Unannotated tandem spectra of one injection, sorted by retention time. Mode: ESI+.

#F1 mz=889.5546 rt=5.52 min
831.5743 [20] / 697.2147 [15] / 639.3375 [33] / 599.4523 [17] / 582.3901 [11] / 581.3669 [44] /
541.5080 [25] / 523.1160 [31] / 483.3232 [12] / 466.3903 [12] / 465.3617 [61] / 425.4242 [15] /
407.1617 [63] / 349.1876 [71] / 291.2454 [96] / 289.0767 [10] / 233.1353 [100] / 231.1454 [12]

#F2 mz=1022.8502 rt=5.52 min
1006.5687 [50] / 1005.5610 [100] / 1004.9568 [6] / 813.3392 [5] / 755.2767 [5] / 697.3033 [7] /
657.4379 [4] / 639.4489 [8] / 581.1968 [15] / 524.3585 [3] / 523.2308 [12] / 466.2739 [4] /
465.2303 [15] / 408.2765 [5] / 407.1353 [20] / 349.1626 [19] / 291.2019 [22] / 233.1997 [18]

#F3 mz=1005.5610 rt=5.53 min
947.7823 [18] / 872.4162 [13] / 831.3359 [14] / 813.3389 [22] / 755.4319 [42] / 698.1634 [13] /
697.3246 [23] / 657.4745 [25] / 639.3338 [67] / 581.2012 [71] / 523.1503 [53] / 465.1859 [66] /
425.6755 [15] / 407.2087 [100] / 349.2875 [71] / 291.1673 [96] / 288.8930 [15] / 233.2247 [72]

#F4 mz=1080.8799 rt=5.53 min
1064.7003 [37] / 1063.6398 [100] / 871.3126 [4] / 813.3948 [6] / 756.2720 [3] / 755.3240 [7] /
697.2731 [11] / 657.5348 [3] / 639.3225 [11] / 581.2529 [10] / 523.2927 [11] / 465.2402 [16] /
408.3491 [3] / 407.1714 [15] / 349.2110 [16] / 291.1495 [15] / 233.0895 [15]

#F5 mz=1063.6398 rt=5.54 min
1043.0665 [27] / 1006.7653 [33] / 1005.5923 [33] / 830.7298 [17] / 814.4235 [39] / 755.4883 [64] /
715.2604 [30] / 697.4305 [56] / 639.3115 [77] / 581.4327 [51] / 525.0474 [20] / 523.3014 [100] /
465.2155 [58] / 407.3285 [67] / 349.2418 [74] / 291.1317 [84] / 289.2053 [28] / 233.2819 [40]

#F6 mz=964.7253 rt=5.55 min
948.5121 [32] / 947.4811 [100] / 697.0092 [4] / 639.2631 [7] / 581.3086 [8] / 523.1746 [11] /
465.2075 [10] / 407.1456 [16] / 349.2253 [18] / 291.1433 [15] / 233.1787 [14]

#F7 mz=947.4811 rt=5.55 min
889.8520 [16] / 813.3549 [20] / 755.1401 [16] / 697.3324 [41] / 657.3414 [22] / 639.4352 [29] /
599.5468 [13] / 581.1881 [66] / 523.2637 [34] / 483.4263 [17] / 466.0347 [14] / 465.1888 [35] /
425.4968 [18] / 407.1268 [100] / 349.2883 [76] / 291.1066 [93] / 233.2610 [71] / 231.2151 [24]

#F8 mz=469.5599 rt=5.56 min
467.3461 [100] / 453.4174 [12] / 452.4501 [11] / 451.5166 [17] / 449.5016 [14] / 429.3910 [6] /
381.2946 [10] / 295.2207 [9] / 281.2792 [5]

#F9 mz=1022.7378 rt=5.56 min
1006.6628 [33] / 1005.5938 [100] / 813.5058 [4] / 755.3648 [4] / 697.4511 [9] / 657.5569 [4] /
639.2404 [11] / 581.2687 [10] / 523.2434 [12] / 465.1567 [11] / 407.2058 [15] / 349.1973 [16] /
291.1277 [18] / 233.0864 [18]

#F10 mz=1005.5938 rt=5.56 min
987.8244 [27] / 947.7478 [32] / 871.8149 [21] / 871.1979 [27] / 812.8420 [23] / 715.6456 [20] /
698.0517 [24] / 697.0388 [55] / 639.4418 [43] / 599.6862 [19] / 581.3848 [52] / 523.3727 [100] /
465.1160 [80] / 407.3092 [54] / 406.6936 [55] / 349.3153 [74] / 291.1946 [87] / 233.1519 [93]

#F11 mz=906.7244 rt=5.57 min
890.5447 [50] / 889.4729 [100] / 697.3975 [3] / 639.3361 [5] / 581.2956 [8] / 541.5277 [3] /
523.1842 [9] / 465.1353 [11] / 408.2413 [4] / 407.2128 [16] / 349.0674 [14] / 291.1622 [15] /
233.1863 [15]

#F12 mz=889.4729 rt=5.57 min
697.4415 [21] / 657.5985 [14] / 639.2364 [53] / 599.5072 [23] / 581.3776 [33] / 541.4676 [21] /
523.1874 [52] / 483.5000 [28] / 466.4191 [17] / 465.2126 [70] / 407.3102 [73] / 349.2078 [100] /
309.3553 [12] / 291.0632 [84] / 289.0981 [13] / 233.1568 [97] / 231.2244 [14] / 217.2541 [11]

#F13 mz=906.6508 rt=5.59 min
890.5004 [38] / 889.4985 [100] / 697.3869 [3] / 639.2358 [5] / 581.2720 [7] / 541.3410 [3] /
523.2652 [9] / 465.2714 [11] / 425.4142 [4] / 407.1303 [13] / 349.1629 [14] / 291.2721 [13] /
233.1249 [18]

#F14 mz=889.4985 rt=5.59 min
814.2079 [14] / 697.7303 [11] / 640.3145 [16] / 639.3521 [42] / 599.5769 [18] / 581.4743 [62] /
541.3754 [13] / 523.2947 [54] / 465.1555 [91] / 425.2869 [23] / 407.2501 [63] / 367.3546 [11] /
349.3473 [68] / 292.2249 [11] / 291.2546 [73] / 289.0817 [15] / 271.1578 [14] / 233.1330 [100]

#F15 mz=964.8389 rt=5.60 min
948.5945 [32] / 947.6027 [100] / 755.3577 [3] / 697.4024 [4] / 639.2878 [7] / 581.2870 [8] /
523.2349 [9] / 465.2755 [12] / 407.2208 [11] / 349.1633 [13] / 291.1850 [14] / 233.1167 [16]

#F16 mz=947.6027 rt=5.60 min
889.6242 [16] / 813.5004 [27] / 773.5152 [26] / 755.0549 [24] / 715.6509 [20] / 697.2091 [31] /
657.4181 [23] / 639.1207 [64] / 599.4827 [23] / 581.4205 [49] / 523.3085 [60] / 465.3318 [72] /
407.2207 [100] / 349.1478 [74] / 347.2892 [13] / 291.2348 [94] / 271.2417 [14] / 233.2378 [78]

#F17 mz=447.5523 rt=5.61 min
403.4854 [5] / 342.2993 [4] / 341.3404 [15] / 196.2350 [6] / 195.1406 [100] / 151.1271 [5] /
133.1463 [29]

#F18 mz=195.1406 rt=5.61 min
134.1717 [9] / 133.0637 [100] / 107.0811 [7]

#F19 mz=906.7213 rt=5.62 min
890.5569 [38] / 889.4941 [100] / 639.3486 [7] / 581.1827 [8] / 523.2363 [9] / 483.4516 [3] /
465.1706 [8] / 407.1458 [12] / 349.2068 [13] / 291.1606 [17] / 233.1578 [17] / 231.0817 [3]

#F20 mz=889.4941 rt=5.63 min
871.3621 [14] / 831.6767 [18] / 813.5674 [12] / 639.7191 [12] / 639.0096 [28] / 599.4409 [32] /
582.4567 [18] / 581.2343 [56] / 541.3000 [22] / 523.3878 [57] / 483.4453 [13] / 465.2258 [66] /
425.4583 [16] / 407.3005 [87] / 349.0625 [100] / 291.2166 [88] / 271.3321 [12] / 233.2503 [97]

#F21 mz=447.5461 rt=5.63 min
403.3162 [6] / 385.2000 [4] / 341.3221 [14] / 196.2091 [7] / 195.1167 [100] / 177.1402 [20] /
151.1799 [5] / 133.1271 [27]

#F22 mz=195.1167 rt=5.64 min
177.2306 [100] / 152.1413 [5] / 151.1900 [15] / 133.0963 [79] / 107.0090 [24] / 89.0388 [81]

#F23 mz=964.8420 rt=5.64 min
948.4932 [42] / 947.5480 [100] / 697.3109 [5] / 639.2957 [9] / 599.4333 [4] / 581.2077 [11] /
541.4818 [3] / 523.1804 [10] / 483.3926 [4] / 465.1844 [14] / 407.3322 [13] / 349.2086 [14] /
291.2078 [17] / 233.1224 [18]

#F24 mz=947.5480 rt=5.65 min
889.6350 [15] / 871.4936 [14] / 813.5494 [24] / 755.3018 [33] / 697.2385 [15] / 657.6207 [14] /
639.3040 [59] / 599.7083 [20] / 581.2007 [64] / 541.4179 [20] / 523.1649 [64] / 483.2810 [16] /
465.3760 [79] / 407.3861 [61] / 406.7267 [41] / 349.2085 [98] / 291.1952 [77] / 233.1805 [100]

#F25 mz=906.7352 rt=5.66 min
890.6584 [44] / 889.5435 [100] / 697.3204 [3] / 639.3282 [6] / 599.4965 [4] / 581.2612 [7] /
523.1912 [10] / 465.1730 [14] / 407.2750 [14] / 349.1365 [12] / 291.3092 [15] / 233.1317 [15]

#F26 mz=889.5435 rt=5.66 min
831.5356 [20] / 755.2518 [16] / 697.3301 [25] / 640.3607 [23] / 639.2765 [48] / 599.4562 [12] /
581.3867 [43] / 541.4832 [26] / 523.1771 [68] / 483.3918 [35] / 465.2159 [53] / 425.4539 [15] /
407.2723 [75] / 349.1564 [99] / 291.2010 [76] / 271.3419 [12] / 233.2332 [100] / 231.1685 [16]

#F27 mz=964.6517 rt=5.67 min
948.6257 [23] / 947.6189 [100] / 697.1884 [6] / 639.2842 [7] / 581.2584 [10] / 541.4619 [3] /
523.1994 [10] / 483.4335 [3] / 465.2633 [13] / 407.2056 [14] / 349.1509 [14] / 291.1396 [15] /
233.0867 [17]

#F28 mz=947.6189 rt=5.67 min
889.2576 [15] / 813.5832 [15] / 773.3565 [16] / 715.3914 [25] / 697.3649 [29] / 657.4096 [35] /
640.3813 [16] / 639.2625 [28] / 599.5170 [25] / 581.2782 [57] / 523.3771 [53] / 465.2065 [47] /
407.2894 [100] / 350.2160 [14] / 349.2518 [72] / 291.2115 [63] / 233.2268 [67] / 231.0164 [18]

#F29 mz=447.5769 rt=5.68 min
403.4153 [4] / 341.3321 [16] / 196.2315 [7] / 195.1844 [100] / 177.0423 [21] / 151.1581 [5] /
133.1245 [26]

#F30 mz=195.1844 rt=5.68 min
177.1791 [84] / 134.0936 [5] / 133.1742 [100] / 107.0955 [16] / 89.1192 [79]

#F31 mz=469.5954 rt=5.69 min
467.4326 [100] / 451.4522 [8] / 450.4669 [16] / 449.4964 [8] / 429.3838 [4] / 321.3412 [3]

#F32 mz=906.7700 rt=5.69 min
890.5728 [41] / 889.4792 [100] / 697.2656 [5] / 639.2360 [6] / 599.3449 [3] / 581.2277 [6] /
541.4679 [3] / 523.2358 [9] / 466.2182 [3] / 465.1756 [13] / 407.2631 [14] / 349.1853 [17] /
292.1678 [3] / 291.1354 [15] / 233.2303 [20] / 231.1075 [3]

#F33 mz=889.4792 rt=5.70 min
697.2667 [17] / 639.2941 [40] / 599.4330 [13] / 581.4323 [48] / 541.5600 [17] / 523.0989 [74] /
465.1108 [54] / 425.4851 [19] / 407.3691 [67] / 406.6867 [18] / 367.4262 [13] / 349.1818 [98] /
347.1880 [12] / 291.2570 [71] / 288.9336 [15] / 233.1520 [100] / 231.2236 [17] / 216.9256 [13]

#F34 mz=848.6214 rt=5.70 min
832.4536 [38] / 831.3989 [100] / 639.3607 [4] / 581.2934 [6] / 541.3419 [3] / 523.2287 [8] /
483.4158 [3] / 465.2507 [10] / 407.1887 [10] / 349.1423 [11] / 291.0822 [14] / 233.1431 [16] /
175.1771 [6]

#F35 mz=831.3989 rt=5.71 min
773.0159 [12] / 639.3165 [27] / 599.6425 [15] / 581.2557 [37] / 541.3867 [34] / 523.3611 [43] /
483.4894 [15] / 465.0693 [71] / 425.3391 [16] / 408.4171 [14] / 407.2344 [80] / 367.4063 [18] /
349.2148 [91] / 309.2465 [13] / 291.1235 [93] / 233.1543 [100] / 175.1611 [50] / 173.0001 [17]

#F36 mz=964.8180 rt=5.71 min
948.5352 [34] / 947.6210 [100] / 889.4998 [3] / 755.3173 [3] / 697.4228 [6] / 657.5291 [4] /
639.2264 [7] / 599.3326 [4] / 581.2652 [9] / 541.5335 [4] / 523.1902 [11] / 483.4071 [4] /
465.1721 [13] / 407.2023 [16] / 349.1587 [16] / 292.1878 [3] / 291.1610 [20] / 233.2100 [20]

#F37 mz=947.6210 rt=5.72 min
889.6241 [44] / 755.3953 [26] / 697.3091 [35] / 657.3863 [18] / 640.3353 [19] / 639.3671 [54] /
599.3239 [34] / 581.2466 [79] / 523.2595 [66] / 483.5176 [26] / 465.2266 [91] / 425.4153 [24] /
407.1222 [100] / 367.2673 [20] / 349.2071 [96] / 291.1446 [80] / 233.1304 [100] / 231.2281 [26]

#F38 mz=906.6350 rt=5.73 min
890.6584 [44] / 889.5344 [100] / 697.2787 [4] / 639.2358 [7] / 581.3204 [9] / 523.2294 [11] /
465.2512 [12] / 407.1909 [15] / 349.1860 [15] / 291.1738 [16] / 233.1105 [19]

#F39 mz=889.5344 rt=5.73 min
831.5770 [21] / 715.3138 [17] / 697.3469 [18] / 639.2642 [39] / 599.4005 [21] / 582.2352 [19] /
581.2551 [44] / 541.4834 [29] / 523.2548 [59] / 483.3328 [21] / 465.3120 [74] / 464.7035 [12] /
425.4451 [23] / 408.3494 [23] / 407.1059 [90] / 349.1916 [68] / 291.1726 [100] / 233.2642 [97]

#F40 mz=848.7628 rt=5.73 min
832.4839 [44] / 831.4413 [100] / 639.2158 [4] / 581.1982 [8] / 523.4170 [8] / 465.1729 [13] /
425.2936 [4] / 407.1562 [14] / 349.1507 [13] / 291.1359 [14] / 233.2439 [17] / 175.1248 [6]

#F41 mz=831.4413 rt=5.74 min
773.3417 [22] / 657.5297 [24] / 639.1017 [11] / 599.4863 [16] / 581.4158 [43] / 580.6697 [12] /
541.3738 [21] / 523.2424 [38] / 483.3626 [27] / 465.2821 [67] / 425.4109 [18] / 407.4012 [72] /
367.0249 [12] / 349.2267 [100] / 291.2811 [83] / 271.3094 [11] / 233.1345 [83] / 231.2430 [17]

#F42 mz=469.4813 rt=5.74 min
467.4017 [100] / 453.2650 [5] / 452.3275 [4] / 451.4981 [10] / 449.5251 [4]

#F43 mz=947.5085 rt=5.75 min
813.3980 [15] / 755.2321 [19] / 715.5690 [16] / 697.3568 [19] / 657.1631 [15] / 639.4294 [49] /
599.5497 [24] / 581.2564 [70] / 541.3014 [33] / 523.4630 [73] / 483.5421 [24] / 466.2131 [14] /
465.2957 [70] / 407.1682 [100] / 367.0409 [17] / 349.2184 [100] / 291.3499 [85] / 233.1480 [72]

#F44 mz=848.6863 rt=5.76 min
832.6210 [35] / 831.5118 [100] / 581.2672 [7] / 541.4948 [3] / 523.2029 [8] / 465.1915 [11] /
407.2975 [12] / 349.0651 [13] / 291.1579 [13] / 233.1832 [16] / 175.1173 [5]

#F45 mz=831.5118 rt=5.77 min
812.9868 [11] / 773.4672 [21] / 639.3510 [16] / 599.6375 [21] / 581.2996 [58] / 541.5394 [26] /
523.2760 [47] / 483.3472 [20] / 465.1682 [55] / 425.2512 [24] / 407.2290 [73] / 367.4137 [17] /
349.3230 [77] / 348.7047 [12] / 291.1782 [90] / 289.2439 [11] / 233.2511 [100] / 175.1137 [43]

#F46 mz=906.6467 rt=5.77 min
890.6161 [37] / 889.4700 [100] / 697.2988 [3] / 639.2450 [6] / 599.5400 [3] / 581.2249 [8] /
541.3812 [4] / 523.3406 [12] / 466.3286 [4] / 465.1971 [13] / 407.2314 [13] / 349.3101 [15] /
291.1051 [15] / 233.1790 [19]

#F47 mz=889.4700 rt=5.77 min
831.7216 [27] / 813.4532 [19] / 755.4886 [27] / 697.2563 [29] / 657.3528 [15] / 639.5214 [29] /
599.3506 [28] / 582.2386 [14] / 581.2208 [46] / 541.4290 [24] / 523.1252 [50] / 483.3380 [22] /
465.2918 [50] / 407.1932 [61] / 349.1470 [64] / 291.2377 [69] / 233.2072 [100] / 231.1281 [12]

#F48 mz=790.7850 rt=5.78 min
774.5692 [37] / 773.4479 [100] / 581.2739 [4] / 523.1985 [7] / 483.4875 [3] / 465.1203 [9] /
425.3489 [3] / 407.2862 [10] / 349.0869 [13] / 291.1819 [12] / 233.1491 [15] / 175.1393 [8]

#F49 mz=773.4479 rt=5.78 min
716.5832 [12] / 715.4267 [26] / 697.2636 [16] / 639.2763 [11] / 581.2678 [30] / 523.1265 [51] /
483.4117 [35] / 465.2686 [62] / 425.4138 [22] / 407.2859 [99] / 367.2710 [14] / 350.2699 [11] /
349.2488 [92] / 309.2870 [11] / 292.1589 [19] / 291.1619 [88] / 233.1716 [100] / 231.0595 [18]

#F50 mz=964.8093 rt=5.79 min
948.7186 [39] / 947.6079 [100] / 755.3716 [3] / 697.4144 [5] / 657.4941 [4] / 639.2535 [8] /
599.4411 [5] / 581.2692 [11] / 541.3285 [4] / 523.3221 [12] / 465.1634 [14] / 407.1745 [17] /
349.1838 [17] / 291.1878 [18] / 233.2062 [18] / 231.1633 [4]

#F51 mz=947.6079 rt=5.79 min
871.4932 [18] / 773.6640 [14] / 755.5180 [35] / 754.6964 [21] / 697.3920 [34] / 657.4424 [17] /
639.4699 [24] / 599.4720 [14] / 581.2540 [64] / 541.1245 [12] / 523.3555 [50] / 483.4516 [24] /
465.2108 [100] / 425.5199 [20] / 407.1378 [87] / 349.1689 [67] / 291.2671 [82] / 233.1481 [76]

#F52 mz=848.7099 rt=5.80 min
832.5864 [35] / 831.5599 [100] / 639.2274 [4] / 581.3660 [5] / 541.5005 [4] / 523.1094 [9] /
483.4122 [4] / 465.1926 [11] / 407.2189 [13] / 349.0786 [13] / 291.2026 [16] / 233.1093 [16] /
175.1382 [7]

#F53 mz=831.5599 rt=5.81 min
773.6109 [25] / 639.2957 [19] / 599.4985 [20] / 581.3397 [26] / 541.4302 [25] / 523.3338 [45] /
483.3387 [23] / 466.3087 [21] / 465.3292 [91] / 425.4773 [15] / 408.1666 [11] / 407.3471 [59] /
367.3551 [16] / 349.1744 [69] / 291.3201 [79] / 233.2096 [100] / 231.1614 [15] / 175.1319 [34]

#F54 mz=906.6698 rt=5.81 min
890.5539 [36] / 889.5085 [100] / 697.1885 [4] / 639.2345 [6] / 599.4496 [5] / 581.2157 [8] /
541.3882 [3] / 523.2282 [11] / 483.4514 [3] / 465.2246 [13] / 425.4730 [3] / 407.0843 [15] /
350.3090 [3] / 349.2522 [16] / 291.1353 [17] / 233.1247 [19]

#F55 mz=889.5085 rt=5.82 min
831.6768 [15] / 813.5327 [13] / 773.4180 [13] / 697.3060 [12] / 639.1653 [39] / 599.3832 [22] /
581.2562 [46] / 541.4173 [42] / 523.2348 [72] / 483.3276 [26] / 466.3221 [10] / 465.2864 [66] /
425.3223 [11] / 407.2457 [97] / 349.1489 [64] / 347.3011 [14] / 291.3109 [81] / 233.2263 [100]

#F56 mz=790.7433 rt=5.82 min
774.5110 [37] / 773.5131 [100] / 581.1851 [4] / 523.2366 [6] / 483.5248 [3] / 465.1579 [10] /
425.4426 [3] / 407.2310 [10] / 349.3273 [10] / 291.1370 [12] / 233.1884 [15] / 175.1881 [9]

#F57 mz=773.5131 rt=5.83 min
716.8264 [6] / 715.6177 [29] / 657.4738 [7] / 639.1769 [9] / 599.4666 [6] / 581.4766 [18] /
541.5009 [23] / 523.2811 [27] / 483.2889 [17] / 465.2884 [42] / 425.3760 [28] / 407.2632 [39] /
367.3703 [17] / 349.1125 [68] / 291.2673 [78] / 233.1942 [100] / 231.2466 [10] / 175.1048 [53]

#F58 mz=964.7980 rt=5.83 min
948.6204 [43] / 947.4788 [100] / 889.4402 [5] / 697.2296 [5] / 639.3751 [9] / 599.6043 [4] /
581.2060 [9] / 541.4587 [4] / 523.1744 [14] / 483.3339 [6] / 465.1713 [15] / 425.3699 [4] /
408.2271 [4] / 407.1372 [18] / 349.1438 [19] / 292.2407 [4] / 291.1866 [18] / 233.0506 [18]

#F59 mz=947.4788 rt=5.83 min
831.6392 [16] / 813.5440 [26] / 755.4211 [37] / 715.5906 [15] / 697.5115 [15] / 639.3254 [26] /
599.4821 [16] / 581.4226 [42] / 541.5820 [22] / 523.2326 [64] / 465.2717 [92] / 425.3945 [31] /
407.3545 [100] / 367.4423 [14] / 349.1921 [66] / 291.2564 [76] / 288.8961 [16] / 233.2471 [99]

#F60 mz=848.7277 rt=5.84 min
832.5665 [42] / 831.4101 [100] / 639.3425 [4] / 581.2006 [8] / 541.3047 [4] / 523.2016 [10] /
483.4124 [3] / 465.2850 [13] / 425.4849 [3] / 407.1789 [14] / 349.2620 [15] / 291.2441 [14] /
233.1089 [18] / 175.0891 [8]

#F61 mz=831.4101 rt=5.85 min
813.3213 [9] / 639.5014 [17] / 599.4266 [12] / 581.1309 [33] / 541.3734 [28] / 523.3356 [64] /
483.3892 [22] / 465.3094 [52] / 425.2620 [14] / 407.2914 [79] / 367.3126 [13] / 350.2889 [10] /
349.3116 [78] / 309.2953 [9] / 291.2520 [91] / 289.2626 [10] / 233.1580 [100] / 231.2202 [11]

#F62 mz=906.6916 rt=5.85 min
890.5578 [39] / 889.6304 [100] / 831.5042 [5] / 697.3045 [5] / 639.3808 [6] / 599.4800 [3] /
581.2097 [9] / 541.4139 [3] / 524.3692 [3] / 523.2382 [11] / 483.4750 [4] / 465.2443 [14] /
425.3898 [4] / 407.0942 [14] / 349.2271 [15] / 291.1227 [18] / 233.1564 [20] / 231.1997 [4]

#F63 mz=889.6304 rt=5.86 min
831.5108 [18] / 773.6495 [25] / 697.2289 [16] / 657.3072 [11] / 639.3427 [40] / 599.3484 [23] /
581.3478 [37] / 541.3801 [16] / 524.1844 [12] / 523.1340 [63] / 483.4902 [18] / 465.3580 [78] /
407.2246 [79] / 349.1747 [100] / 347.3022 [16] / 291.2331 [97] / 233.1852 [86] / 231.2879 [15]

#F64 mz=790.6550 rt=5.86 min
774.4773 [40] / 773.4504 [100] / 581.3045 [4] / 523.1678 [7] / 483.3299 [4] / 465.2103 [10] /
425.4897 [3] / 407.2384 [11] / 367.3338 [3] / 349.1875 [11] / 291.1926 [12] / 233.1203 [15] /
175.1689 [7]

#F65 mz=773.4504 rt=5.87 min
755.3122 [9] / 715.5309 [23] / 639.2200 [18] / 599.4244 [10] / 581.2606 [19] / 524.5427 [8] /
523.4957 [38] / 483.2983 [30] / 465.2426 [43] / 425.3339 [22] / 407.3795 [74] / 367.4310 [15] /
350.1381 [14] / 349.1580 [84] / 309.3322 [11] / 291.1776 [85] / 233.1356 [100] / 175.0475 [61]

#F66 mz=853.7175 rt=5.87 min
853.7064 [100] / 851.6393 [13] / 835.5755 [1] / 834.5375 [3] / 833.8445 [1] / 819.6898 [1]

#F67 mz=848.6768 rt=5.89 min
832.6167 [40] / 831.5339 [100] / 639.2717 [3] / 581.3937 [5] / 541.4858 [3] / 523.1990 [10] /
483.3323 [5] / 465.2537 [13] / 425.2623 [3] / 407.1660 [13] / 349.0923 [11] / 291.1716 [16] /
233.1551 [16] / 175.0873 [8]

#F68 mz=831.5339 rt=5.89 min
773.5069 [30] / 755.4203 [17] / 715.6289 [14] / 697.3193 [31] / 657.2742 [11] / 639.0424 [10] /
599.3366 [11] / 581.4512 [23] / 541.4278 [20] / 523.1208 [50] / 465.1867 [84] / 425.3661 [20] /
406.9187 [40] / 367.2657 [15] / 349.0096 [77] / 291.2839 [100] / 233.1693 [98] / 175.0263 [66]

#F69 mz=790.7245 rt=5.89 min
774.5142 [37] / 773.4600 [100] / 581.2877 [4] / 541.4195 [3] / 523.1238 [7] / 483.2925 [4] /
465.1998 [7] / 425.4818 [4] / 407.3324 [10] / 406.6815 [6] / 349.1166 [10] / 291.2377 [13] /
233.0961 [16] / 175.1279 [10]

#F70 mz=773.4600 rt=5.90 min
755.3431 [15] / 715.6411 [18] / 657.5347 [14] / 639.3784 [11] / 599.4672 [13] / 581.2336 [16] /
541.3689 [25] / 523.2252 [48] / 483.4078 [42] / 465.1370 [55] / 426.4668 [12] / 425.2864 [23] /
407.2109 [72] / 349.1353 [83] / 291.1207 [79] / 234.2272 [14] / 233.2564 [100] / 175.1161 [68]

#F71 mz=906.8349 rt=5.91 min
890.4922 [40] / 889.4875 [100] / 697.4107 [4] / 639.2521 [7] / 581.1872 [8] / 541.4736 [4] /
523.1905 [11] / 483.4213 [4] / 465.1384 [15] / 407.1935 [14] / 349.1747 [14] / 291.1443 [16] /
233.1786 [21]

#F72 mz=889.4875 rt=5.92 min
871.4492 [17] / 831.4767 [19] / 755.5107 [21] / 715.5350 [16] / 657.5956 [25] / 639.3405 [22] /
599.4069 [35] / 581.4046 [40] / 541.4918 [17] / 523.1604 [75] / 466.1987 [23] / 465.2472 [90] /
425.4018 [14] / 407.0832 [66] / 349.1705 [71] / 291.2896 [68] / 289.2151 [22] / 233.1259 [100]

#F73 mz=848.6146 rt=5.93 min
832.6152 [29] / 831.5617 [100] / 639.1895 [3] / 581.3354 [7] / 541.4529 [4] / 523.2133 [9] /
483.2660 [4] / 465.2371 [13] / 407.2037 [13] / 349.1396 [13] / 291.1851 [13] / 233.1885 [17] /
175.1510 [7]

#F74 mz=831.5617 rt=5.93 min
773.5184 [11] / 639.2523 [20] / 581.2844 [29] / 541.4295 [24] / 523.3561 [53] / 483.5229 [24] /
465.3685 [70] / 425.4352 [25] / 408.3480 [13] / 407.1880 [94] / 367.2999 [21] / 349.1649 [74] /
309.3004 [11] / 291.2065 [86] / 289.1575 [19] / 233.2458 [100] / 231.0757 [12] / 175.1450 [59]

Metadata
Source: Halalkaliarchaeum desulfuricum
Instrument: LTQ XL
Sample: setting: hypersaline lake isolate; material: archaeal biomass lipid extract
Data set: Lipidome of archaea From Hypersaline Lakes2
